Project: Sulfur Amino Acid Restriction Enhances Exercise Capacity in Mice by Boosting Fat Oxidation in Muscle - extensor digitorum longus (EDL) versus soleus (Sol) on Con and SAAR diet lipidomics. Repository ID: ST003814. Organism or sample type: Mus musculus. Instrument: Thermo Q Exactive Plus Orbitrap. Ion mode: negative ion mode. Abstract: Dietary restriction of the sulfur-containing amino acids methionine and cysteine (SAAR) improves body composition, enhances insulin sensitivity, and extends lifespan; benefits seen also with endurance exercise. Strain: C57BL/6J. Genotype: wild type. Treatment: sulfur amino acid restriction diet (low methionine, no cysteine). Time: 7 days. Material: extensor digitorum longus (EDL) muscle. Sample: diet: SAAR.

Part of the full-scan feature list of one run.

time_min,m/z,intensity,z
6.76,513.307,4.6e5,-
6.76,777.391,4.6e5,-
6.76,415.271,4.4e5,-
6.76,453.286,4.0e5,-
6.78,323.187,1.2e6,-
6.78,329.140,1.1e6,-
6.78,625.302,9.9e5,1
6.78,477.249,8.8e5,-
6.78,321.171,7.2e5,-
6.78,883.455,6.2e5,-
6.78,668.315,5.1e5,-
6.80,385.260,9.1e5,-
6.80,381.228,8.2e5,-
6.80,369.228,8.2e5,-
6.80,684.309,7.8e5,-
6.80,795.402,6.9e5,-
6.80,626.267,6.7e5,-
6.80,301.202,6.2e5,-
6.80,409.223,5.8e5,-
6.80,237.150,4.7e5,-
6.80,845.394,4.3e5,-
6.80,483.297,3.8e5,-
6.83,311.187,1.0e6,-
6.83,439.270,6.3e5,-
6.83,371.244,6.2e5,-
6.85,249.186,9.4e5,-
6.85,383.244,7.6e5,-
6.85,329.197,4.0e5,-
6.87,315.218,7.0e5,-
6.87,231.176,6.0e5,-
6.87,233.118,5.3e5,-
6.87,469.281,4.6e5,-
6.87,497.312,4.4e5,-
6.89,367.249,9.7e5,-
6.89,247.170,8.4e5,-
6.89,221.118,6.8e5,-
6.89,361.166,5.6e5,-
6.89,520.028,3.0e5,-
6.89,405.251,2.7e5,-
6.92,343.213,8.0e5,-
6.92,315.160,6.8e5,-
6.92,471.297,4.6e5,-
6.92,363.146,4.3e5,-
6.92,485.312,4.0e5,-
6.92,343.155,2.3e5,-
6.92,355.192,2.3e5,-
6.94,335.187,1.1e6,1
6.94,251.129,8.2e5,-
6.94,239.165,7.8e5,-
6.94,223.028,7.8e5,-
6.94,397.260,7.7e5,-
6.94,247.134,5.6e5,-
6.94,501.308,3.6e5,-
6.94,337.166,3.6e5,-
6.94,511.328,2.7e5,-
6.94,400.279,2.2e5,-
6.94,525.306,2.1e5,-
6.94,445.282,2.0e5,-
6.94,791.409,1.8e5,-
6.96,307.192,6.5e5,-
6.96,210.158,3.4e5,-
6.99,441.286,8.4e5,1
6.99,308.159,3.6e5,-
6.99,331.157,2.3e5,-
6.99,529.338,1.9e5,-
7.01,321.132,8.5e5,-
7.01,425.291,5.8e5,-
7.01,365.234,4.9e5,-
7.01,361.179,2.0e5,-
7.01,310.211,1.7e5,-
7.03,495.259,3.2e5,-
7.03,387.276,2.4e5,-
7.03,398.263,1.8e5,-
7.06,835.433,2.0e5,-
7.08,381.265,5.1e5,-
7.10,417.226,1.0e6,1
7.10,243.197,9.6e5,-
7.10,207.103,8.6e5,-
7.10,671.454,5.2e5,-
7.10,261.113,5.1e5,-
7.10,283.138,4.1e5,-
7.10,287.129,3.8e5,-
7.10,339.145,2.5e5,-
7.10,433.219,2.2e5,-
7.10,426.295,1.7e5,-
7.13,399.275,9.2e5,-
7.13,401.302,8.6e5,1
7.13,500.058,8.2e5,1
7.13,220.147,7.2e5,-
7.13,431.221,7.0e5,-
7.13,411.275,4.7e5,-
7.13,389.161,4.2e5,-
7.13,317.176,4.1e5,-
7.13,331.249,3.9e5,-
7.13,423.275,3.6e5,-
7.13,215.129,3.0e5,-
7.13,207.175,2.6e5,-
7.13,373.260,2.6e5,-
7.13,437.255,2.4e5,-
7.13,331.132,2.3e5,-
7.13,599.380,1.8e5,-
7.13,291.989,1.8e5,-
7.13,366.200,1.6e5,-
7.13,703.392,1.5e5,-
7.15,291.160,1.2e6,1
7.15,337.202,1.0e6,1
7.15,455.302,6.1e5,1
7.15,347.244,5.5e5,-
7.15,235.134,5.5e5,-
7.15,457.200,5.4e5,-
7.15,289.145,5.1e5,-
7.15,235.170,4.5e5,-
7.15,591.427,4.4e5,-
7.15,329.153,3.9e5,-
7.15,367.177,3.3e5,-
7.15,429.286,3.2e5,-
7.15,211.053,3.1e5,-
7.15,525.343,2.8e5,-
7.15,445.199,2.6e5,-
7.15,722.368,2.4e5,-
7.15,405.241,2.2e5,-
7.15,543.354,2.2e5,-
7.15,343.132,2.1e5,-
7.15,225.186,2.1e5,-
7.15,513.248,2.0e5,-
7.15,397.200,1.8e5,-
7.15,473.313,1.6e5,-
7.17,329.234,1.1e6,1
7.17,319.192,9.4e5,1
7.17,309.154,4.2e5,-
7.17,535.310,2.7e5,-
7.17,249.113,2.7e5,-
7.17,385.178,2.0e5,-
7.17,436.206,2.0e5,-
7.17,475.283,1.9e5,-
7.17,487.329,1.7e5,-
7.17,345.228,1.7e5,-
7.20,309.207,1.0e6,-
7.20,281.139,5.5e5,-
7.20,263.129,3.4e5,-
7.20,347.151,3.0e5,-
7.20,239.075,2.8e5,-
7.20,299.087,2.8e5,-
7.20,401.197,2.4e5,-
7.20,201.150,2.3e5,-
7.20,501.344,2.1e5,-
7.20,481.176,2.0e5,-
7.20,323.107,1.6e5,-
7.22,499.328,4.0e5,-
7.22,467.302,2.9e5,-
7.22,379.202,2.4e5,-
7.22,361.203,2.3e5,-
7.22,467.244,2.2e5,-
7.22,569.370,2.1e5,-
7.22,401.291,2.0e5,-
7.22,597.364,1.5e5,-
7.24,617.357,3.7e5,-
7.24,423.238,3.1e5,-
7.24,471.333,3.1e5,-
7.24,379.157,2.5e5,-
7.24,574.334,1.7e5,-
7.27,485.279,1.2e6,1
7.27,529.305,7.1e5,1
7.27,393.229,4.4e5,-
7.27,373.214,2.5e5,-
7.27,705.408,2.5e5,-
7.27,257.095,2.4e5,-
7.27,494.049,2.2e5,-
7.27,415.212,2.1e5,-
7.27,557.370,1.9e5,-
7.29,363.114,1.2e6,1
7.29,343.249,1.0e6,1
7.29,369.183,4.5e5,-
7.29,457.318,3.8e5,-
7.29,329.270,3.6e5,-
7.29,235.098,2.7e5,-
7.29,495.333,2.7e5,-
7.29,661.382,2.5e5,-
7.29,496.046,2.3e5,-
7.29,214.153,1.7e5,-
7.29,498.080,1.4e5,-
7.29,412.279,1.3e5,-
7.29,219.175,1.3e5,-
7.29,509.311,1.2e5,-
7.31,277.145,9.2e5,1
7.31,343.192,4.9e5,-
7.31,469.317,4.5e5,-
7.31,428.310,2.3e5,-
7.31,339.245,2.3e5,-
7.31,273.207,1.8e5,-
7.31,308.159,1.6e5,-
7.31,463.284,1.5e5,-
7.31,473.314,1.3e5,-
7.31,545.333,1.2e5,-
7.33,345.207,1.2e6,1
7.33,379.109,7.6e5,-
7.33,381.106,4.7e5,-
7.33,324.226,3.4e5,-
7.33,419.243,3.2e5,-
7.33,293.140,3.1e5,-
